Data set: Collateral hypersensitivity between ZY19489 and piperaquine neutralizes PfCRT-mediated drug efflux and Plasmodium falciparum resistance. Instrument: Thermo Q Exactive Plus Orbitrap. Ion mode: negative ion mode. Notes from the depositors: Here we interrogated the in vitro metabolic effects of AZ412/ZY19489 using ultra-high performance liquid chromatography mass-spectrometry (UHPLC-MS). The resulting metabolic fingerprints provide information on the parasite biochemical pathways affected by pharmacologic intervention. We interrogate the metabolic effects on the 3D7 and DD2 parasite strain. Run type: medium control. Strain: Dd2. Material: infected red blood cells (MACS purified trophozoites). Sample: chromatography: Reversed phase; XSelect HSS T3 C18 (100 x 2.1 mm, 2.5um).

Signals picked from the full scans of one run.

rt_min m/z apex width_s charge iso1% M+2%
19.57 314.198 1.1e6 5 1 18 -
19.58 264.197 1.1e6 7 1 17 -
19.58 344.244 8.7e5 11 1 20 -
19.59 265.229 3.8e6 5 1 17 -
19.59 341.245 1.3e6 5 1 19 -
19.60 256.192 2.1e6 5 1 16 -
19.60 380.244 1.6e6 7 1 21 -
19.61 300.218 1.0e6 11 1 18 -
19.62 324.219 7.3e5 8 1 21 -
19.63 326.307 2.7e7 6 1 22 2
19.63 388.324 2.7e6 5 1 24 2
19.65 367.260 6.5e7 5 1 22 2
19.65 473.285 4.8e6 6 1 20 3
19.65 735.528 3.3e6 4 1 46 10
19.65 472.289 2.3e6 6 - - -
19.65 730.502 1.3e6 4 1 38 8
19.65 382.260 1.3e6 11 1 21 -
19.65 366.302 1.2e6 6 1 11 -
19.66 362.235 2.4e6 6 1 22 2
19.66 408.239 8.6e5 6 1 24 -
19.66 295.239 7.9e5 5 1 22 -
19.67 395.292 4.7e6 5 1 23 3
19.68 268.192 1.7e6 6 1 16 -
19.69 677.487 1.6e6 4 1 41 8
19.71 383.256 1.3e6 7 1 21 -
19.71 335.271 1.0e6 5 1 21 -
19.72 309.219 4.1e6 5 1 19 -
19.72 345.195 4.1e6 5 1 17 31
19.72 369.240 2.8e6 5 1 20 22
19.73 295.203 1.1e6 5 1 16 -
19.73 391.275 1.2e6 5 1 23 31
19.73 415.318 1.0e6 7 1 23 -
19.74 394.260 5.2e6 5 1 24 3
19.74 299.234 1.4e6 19 1 16 -
19.74 435.287 7.3e5 12 1 28 -
19.76 334.239 1.6e6 5 1 22 -
19.78 316.250 2.3e6 5 1 18 -
19.79 270.208 1.2e6 9 1 16 -
19.79 329.245 7.8e5 8 1 18 -
19.80 280.192 3.4e6 7 1 17 -
19.84 354.229 6.1e6 6 1 20 2
19.84 282.208 2.6e6 6 1 17 -
19.85 342.229 4.2e6 6 1 19 2
19.85 337.286 1.1e6 5 1 23 -
19.85 318.185 9.2e5 5 1 19 35
19.87 432.331 7.4e5 5 1 21 -
19.88 326.307 2.2e7 6 1 20 2
19.88 388.325 2.3e6 6 1 23 3
19.88 252.161 1.2e6 6 1 14 -
19.90 409.344 2.4e6 6 1 27 3
19.90 357.313 1.6e6 5 1 21 -
19.91 437.339 2.6e6 5 1 26 3
19.91 349.227 8.5e5 5 1 12 32
19.92 381.276 3.8e6 5 1 24 2
19.93 254.213 2.2e6 5 1 16 -
19.94 336.201 3.3e6 5 1 13 -
19.94 335.205 1.7e6 5 1 11 25
19.94 562.451 8.1e5 5 1 34 -
19.94 292.194 7.8e5 5 1 11 10
19.95 272.223 1.7e6 5 1 15 -
19.95 341.245 1.1e6 5 1 20 -
19.95 343.261 7.5e5 6 1 19 -
19.96 277.181 2.0e6 5 1 19 -
19.99 395.292 2.4e6 6 1 24 3
19.99 332.187 1.1e6 7 1 20 -
20.00 279.208 1.1e6 6 1 17 -
20.02 282.208 3.6e6 6 1 16 -
20.02 316.250 2.9e6 5 1 18 -
20.02 256.228 7.0e5 5 1 16 -
20.03 394.260 7.4e6 5 1 24 2
20.03 370.216 8.1e5 5 1 21 31
20.03 380.245 7.0e5 6 1 22 -
20.06 277.145 1.9e6 7 1 18 -
20.06 272.223 1.9e6 5 1 16 -
20.06 308.200 7.7e5 5 1 18 34
20.06 369.276 7.5e5 8 1 23 -
20.06 312.219 6.8e5 10 1 19 -
20.07 396.276 3.9e6 8 1 24 3
20.08 321.219 1.5e6 5 1 17 -
20.16 323.235 8.5e5 5 1 20 -
20.17 413.303 1.2e6 8 1 23 -
20.17 343.261 1.1e6 5 1 20 -
20.17 383.256 7.1e5 6 1 20 -
20.18 353.282 8.4e5 5 1 20 -
20.18 362.234 7.6e5 5 1 23 -
20.19 263.213 6.2e6 5 1 18 1
20.19 415.318 8.8e5 17 1 26 -
20.20 257.166 9.9e5 5 1 18 -
20.20 428.874 9.5e5 5 1 9 82
20.20 391.276 9.5e5 6 1 22 29
20.20 488.895 7.7e5 5 1 13 82
20.22 404.281 8.1e5 6 1 24 -
20.24 371.328 6.1e6 5 1 23 2
20.25 409.308 1.8e6 5 1 25 -
20.25 282.208 1.3e7 2 1 17 1
20.27 342.229 6.7e6 5 1 20 2
20.27 318.185 3.0e6 5 1 18 32
20.27 328.213 1.9e6 5 1 18 -
20.27 299.234 1.5e6 6 1 18 -
20.27 335.211 1.4e6 6 1 17 31
20.28 453.370 2.5e6 6 1 29 4
20.28 324.218 8.1e5 6 1 21 -
20.29 284.223 2.8e6 13 1 17 -
20.29 368.245 7.0e5 7 1 19 -
20.34 425.303 2.6e6 5 1 25 3
20.34 292.192 1.8e6 5 1 19 -
20.35 332.224 2.8e6 5 1 21 -
20.35 344.245 1.7e6 10 1 21 4
20.35 320.200 8.2e5 9 1 19 31
20.35 554.527 7.4e5 10 1 35 6
20.36 351.266 5.0e6 6 1 22 2
20.39 393.277 8.3e5 7 1 24 -
20.41 356.245 2.7e6 5 1 21 -
20.44 270.208 3.7e6 5 1 16 -
20.44 411.287 1.5e6 9 1 24 -
20.46 326.234 6.6e6 6 1 20 2
20.48 423.323 1.5e6 6 1 24 3
20.48 369.276 1.2e6 7 1 22 -
20.49 463.318 1.9e6 5 1 28 4
20.49 389.259 1.4e6 8 - - -
20.49 394.308 1.1e6 6 1 24 -
20.49 439.274 8.7e5 5 1 26 30
20.51 413.303 3.3e6 9 1 24 3
20.51 430.365 7.2e5 6 1 24 -
20.52 568.543 6.9e5 8 1 38 7
20.55 302.234 7.1e5 5 1 18 -
20.56 342.229 1.5e6 6 1 19 -
20.57 357.277 8.9e5 5 1 20 -
20.57 353.282 6.8e5 11 1 20 -
20.58 399.287 4.6e6 5 1 24 3
20.58 265.148 2.9e6 5 1 13 4
20.65 343.297 1.3e6 5 1 21 -
20.65 404.281 1.1e6 5 1 25 -
20.65 440.258 8.7e5 5 1 28 33
20.68 340.214 7.7e5 6 1 19 -
20.71 425.303 1.0e6 7 1 24 -
20.72 344.245 7.4e5 6 - - -
20.76 463.319 9.5e5 5 1 25 -
20.76 298.203 7.8e5 5 1 18 -
20.79 340.250 2.6e6 5 1 20 2
20.81 341.318 7.8e5 9 1 21 -
20.82 401.339 1.5e6 9 1 23 -
20.84 421.308 7.1e5 9 1 30 -
20.85 453.370 2.8e6 6 1 29 4
20.86 427.282 6.9e5 8 1 24 11
20.88 284.223 7.6e5 6 1 17 -
20.89 412.271 1.1e6 5 1 25 4
20.91 385.308 1.3e6 6 1 24 -
20.91 386.292 1.2e6 6 1 22 -
20.97 441.334 1.3e6 5 1 27 4
21.04 284.223 5.1e6 5 1 17 1
21.04 457.402 1.0e6 14 1 27 4
21.04 449.303 9.2e5 5 1 27 -
21.04 440.258 6.6e5 6 1 33 31
21.10 438.360 1.1e6 8 1 27 4
21.18 371.292 1.7e6 5 1 20 -
21.20 443.386 6.8e5 6 1 26 -
21.26 400.307 1.7e6 6 1 23 3
21.27 296.224 8.7e5 5 1 21 -
21.29 354.266 9.9e5 9 1 24 -
21.37 344.245 4.0e6 5 1 19 2
21.37 293.180 1.8e6 5 1 15 4
21.37 284.223 7.0e5 6 1 16 -
21.39 455.386 4.0e6 9 1 29 4
21.39 401.303 6.6e5 9 1 23 -
21.40 397.308 1.1e6 8 1 23 -
21.40 325.185 8.7e5 6 1 20 5
21.43 272.223 1.8e6 5 1 16 -
21.43 413.375 3.6e6 6 1 27 3
21.43 431.342 1.1e6 11 1 26 33
21.48 457.402 1.5e6 8 1 29 4
21.48 428.350 1.3e6 6 1 24 3
21.50 371.292 1.2e6 5 1 22 -
21.51 481.402 1.2e6 6 1 29 5
21.53 400.307 4.9e6 6 1 24 3
21.53 283.239 2.5e6 6 1 17 -
21.53 374.234 7.2e5 5 1 23 -
21.54 415.318 1.2e6 7 1 22 -
21.54 493.329 1.1e6 6 1 30 5
21.57 438.359 3.9e6 6 1 28 4
21.61 469.438 1.5e6 8 1 29 4
21.62 319.228 1.2e6 8 1 21 -
21.63 272.223 1.0e6 5 1 17 -
21.65 255.233 2.3e6 4 - - -
21.66 427.318 8.4e5 12 1 26 5
21.66 425.303 7.6e5 6 1 23 4
21.67 290.177 1.0e6 5 1 18 -
21.68 413.375 6.8e6 8 1 26 4
21.69 475.393 1.3e6 8 1 27 4
21.73 397.307 9.0e5 9 1 23 -
21.73 526.459 6.7e5 11 1 32 5
21.79 391.279 7.5e5 3 - - -
21.81 284.223 2.7e6 6 1 17 1
21.82 415.318 2.9e6 6 1 25 -
21.83 455.423 3.2e6 9 1 30 5
21.83 391.279 1.1e6 2 1 35 53
21.86 391.289 1.5e7 96 1 27 3
21.86 432.385 1.1e6 12 - - -
21.86 377.274 8.9e5 106 - - -
21.88 483.381 1.3e6 6 1 33 5
